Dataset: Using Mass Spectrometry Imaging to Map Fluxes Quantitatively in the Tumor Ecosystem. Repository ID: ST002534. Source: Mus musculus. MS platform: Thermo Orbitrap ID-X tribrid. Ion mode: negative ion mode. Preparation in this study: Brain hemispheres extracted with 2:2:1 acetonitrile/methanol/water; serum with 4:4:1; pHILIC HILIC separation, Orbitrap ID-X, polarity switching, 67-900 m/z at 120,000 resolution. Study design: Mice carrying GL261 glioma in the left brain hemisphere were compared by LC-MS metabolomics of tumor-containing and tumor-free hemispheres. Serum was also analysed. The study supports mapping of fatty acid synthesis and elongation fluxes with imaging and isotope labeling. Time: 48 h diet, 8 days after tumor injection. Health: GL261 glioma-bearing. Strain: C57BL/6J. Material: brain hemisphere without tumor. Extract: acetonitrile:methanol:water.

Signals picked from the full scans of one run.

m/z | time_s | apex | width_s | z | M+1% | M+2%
118.918 | 593 | 1.9e3 | 23 | - | - | -
75.962 | 595 | 4.4e3 | 25 | - | - | -
75.009 | 595 | 3.9e3 | 21 | - | - | -
91.040 | 595 | 3.6e3 | 41 | - | - | -
80.965 | 595 | 3.6e3 | 43 | - | - | -
760.897 | 595 | 2.3e3 | 68 | - | - | -
564.841 | 595 | 2.0e3 | 29 | - | - | -
194.906 | 597 | 1.8e4 | 43 | - | - | -
95.980 | 597 | 8.4e3 | 64 | - | - | -
96.970 | 597 | 6.9e3 | 14 | - | - | -
90.971 | 597 | 3.6e3 | 14 | - | - | -
144.975 | 597 | 3.2e3 | 10 | - | - | -
648.820 | 597 | 2.6e3 | 39 | - | - | -
93.009 | 597 | 2.3e3 | 37 | - | - | -
93.001 | 599 | 3.1e4 | 16 | - | - | -
91.031 | 599 | 6.1e3 | 29 | - | - | -
83.025 | 599 | 6.0e3 | 16 | - | - | -
87.009 | 599 | 5.1e3 | 10 | - | - | -
74.025 | 599 | 2.9e3 | 23 | - | - | -
148.040 | 599 | 2.9e3 | 23 | - | - | -
106.965 | 599 | 2.3e3 | 14 | - | - | -
96.009 | 599 | 2.1e3 | 23 | - | - | -
179.056 | 599 | 2.1e3 | 29 | - | - | -
77.970 | 599 | 1.9e3 | 41 | - | - | -
312.901 | 601 | 1.1e4 | 138 | - | - | -
92.022 | 601 | 7.8e3 | 16 | - | - | -
550.832 | 601 | 6.4e3 | 70 | - | - | -
96.960 | 601 | 5.6e3 | 12 | - | - | -
107.934 | 601 | 3.6e3 | 49 | - | - | -
594.795 | 601 | 3.2e3 | 29 | - | - | -
196.976 | 601 | 3.1e3 | 8 | - | - | -
116.035 | 601 | 2.0e3 | 18 | - | - | -
97.041 | 601 | 1.8e3 | 49 | - | - | -
632.778 | 601 | 1.8e3 | 27 | - | - | -
235.923 | 603 | 3.9e3 | 237 | - | - | -
125.900 | 603 | 3.1e3 | 19 | - | - | -
162.982 | 603 | 3.0e3 | 31 | - | - | -
436.841 | 603 | 2.6e3 | 57 | - | - | -
154.947 | 603 | 2.5e3 | 19 | - | - | -
416.867 | 603 | 2.3e3 | 33 | - | - | -
111.009 | 603 | 2.0e3 | 82 | - | - | -
390.878 | 603 | 1.9e3 | 19 | - | - | -
111.020 | 603 | 1.8e3 | 21 | - | - | -
350.914 | 605 | 1.4e4 | 27 | - | - | -
234.920 | 605 | 8.4e3 | 55 | - | - | -
99.926 | 605 | 4.0e3 | 21 | - | - | -
91.031 | 607 | 5.4e3 | 8 | - | - | -
96.960 | 607 | 5.4e3 | 43 | - | - | -
88.988 | 607 | 3.8e3 | 25 | - | - | -
195.906 | 607 | 2.1e3 | 20 | - | - | -
93.001 | 609 | 3.2e4 | 27 | - | - | -
123.902 | 609 | 8.6e3 | 33 | - | - | -
92.022 | 609 | 7.2e3 | 12 | - | - | -
83.025 | 611 | 7.4e3 | 16 | - | - | -
87.009 | 611 | 4.8e3 | 20 | - | - | -
102.056 | 611 | 3.1e3 | 18 | - | - | -
93.019 | 613 | 4.8e3 | 14 | - | - | -
124.040 | 613 | 2.2e3 | 33 | - | - | -
90.028 | 615 | 6.7e3 | 27 | - | - | -
88.040 | 615 | 6.4e3 | 18 | - | - | -
118.999 | 615 | 4.8e3 | 10 | - | - | -
121.041 | 615 | 3.8e3 | 14 | - | - | -
148.040 | 615 | 3.2e3 | 51 | - | - | -
74.025 | 615 | 2.4e3 | 12 | - | - | -
256.906 | 617 | 5.1e3 | 203 | - | - | -
91.031 | 617 | 4.9e3 | 12 | - | - | -
157.123 | 617 | 4.8e3 | 41 | - | - | -
134.047 | 617 | 4.6e3 | 97 | - | - | -
212.913 | 617 | 4.2e3 | 78 | - | - | -
75.962 | 617 | 4.0e3 | 10 | - | - | -
85.030 | 617 | 3.9e3 | 23 | - | - | -
88.988 | 617 | 3.5e3 | 18 | - | - | -
121.029 | 617 | 3.1e3 | 49 | - | - | -
102.056 | 617 | 2.5e3 | 18 | - | - | -
129.019 | 617 | 2.3e3 | 31 | - | - | -
93.009 | 617 | 2.1e3 | 12 | - | - | -
372.902 | 619 | 3.2e4 | 224 | - | - | -
92.022 | 619 | 7.4e3 | 16 | - | - | -
570.849 | 619 | 6.3e3 | 66 | - | - | -
75.009 | 619 | 4.0e3 | 27 | - | - | -
99.020 | 619 | 3.8e3 | 49 | - | - | -
125.900 | 619 | 3.6e3 | 10 | - | - | -
144.975 | 619 | 3.6e3 | 27 | - | - | -
236.920 | 619 | 3.0e3 | 41 | - | - | -
394.872 | 619 | 2.8e3 | 55 | - | - | -
461.866 | 619 | 2.8e3 | 18 | - | - | -
87.003 | 619 | 2.7e3 | 35 | - | - | -
594.794 | 619 | 2.6e3 | 27 | - | - | -
434.833 | 619 | 2.4e3 | 80 | - | - | -
179.056 | 619 | 2.1e3 | 16 | - | - | -
666.857 | 619 | 1.8e3 | 29 | - | - | -
98.025 | 621 | 4.4e3 | 8 | - | - | -
118.918 | 621 | 2.3e3 | 25 | - | - | -
548.867 | 623 | 2.1e4 | 220 | - | - | -
96.970 | 623 | 5.5e3 | 12 | - | - | -
726.794 | 623 | 2.9e3 | 37 | - | - | -
608.884 | 623 | 2.9e3 | 72 | - | - | -
91.040 | 623 | 2.7e3 | 12 | - | - | -
162.982 | 623 | 2.3e3 | 35 | - | - | -
760.903 | 623 | 2.1e3 | 80 | - | - | -
